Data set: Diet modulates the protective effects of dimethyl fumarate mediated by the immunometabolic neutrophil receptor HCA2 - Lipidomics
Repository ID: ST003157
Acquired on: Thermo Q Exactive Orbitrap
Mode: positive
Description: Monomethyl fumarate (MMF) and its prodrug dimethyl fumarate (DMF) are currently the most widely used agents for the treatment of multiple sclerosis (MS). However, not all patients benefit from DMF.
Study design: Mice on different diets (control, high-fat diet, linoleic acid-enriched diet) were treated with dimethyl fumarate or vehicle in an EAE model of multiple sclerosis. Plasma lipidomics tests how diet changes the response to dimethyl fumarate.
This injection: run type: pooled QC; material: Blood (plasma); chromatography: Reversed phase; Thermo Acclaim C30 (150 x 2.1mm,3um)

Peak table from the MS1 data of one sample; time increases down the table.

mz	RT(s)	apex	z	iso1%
754.5393	617	4.0e5	-	-
1554.1738	617	3.9e5	-	-
1583.1797	617	3.8e5	1	78
1146.5071	617	3.6e5	-	-
956.5561	617	3.4e5	-	-
932.5152	617	3.1e5	-	-
794.5068	617	2.2e5	-	-
900.5696	620	2.6e6	1	57
750.5438	620	2.1e6	1	58
788.5965	620	8.9e5	-	-
1604.1764	620	6.1e5	1	61
814.6095	620	4.3e5	-	-
577.5190	620	4.2e5	-	-
1626.1738	620	3.7e5	1	79
869.6496	620	3.6e5	-	-
1204.3727	620	3.2e5	-	-
1036.5441	620	3.2e5	-	-
890.5392	620	3.1e5	-	-
1640.1585	623	3.6e6	1	111
629.5499	623	3.4e6	1	45
1666.1736	623	2.3e6	1	99
1644.1901	623	2.1e6	1	88
941.5586	623	1.8e6	-	-
992.5579	623	1.6e6	1	48
653.5504	623	1.2e6	-	-
906.6047	623	1.2e6	1	50
882.5962	623	1.0e6	1	63
914.5422	623	9.5e5	1	45
1060.5439	623	8.7e5	1	64
1628.1838	623	8.3e5	1	96
911.5624	623	7.9e5	1	53
1223.3618	623	7.6e5	2	110
889.5742	623	6.5e5	1	39
810.5208	623	4.9e5	-	-
872.5551	626	2.4e6	-	-
893.6494	626	9.3e5	1	52
833.6515	626	9.0e5	-	-
1759.1660	626	7.1e5	-	-
1236.3703	626	6.5e5	1	122
824.5391	630	4.3e6	1	43
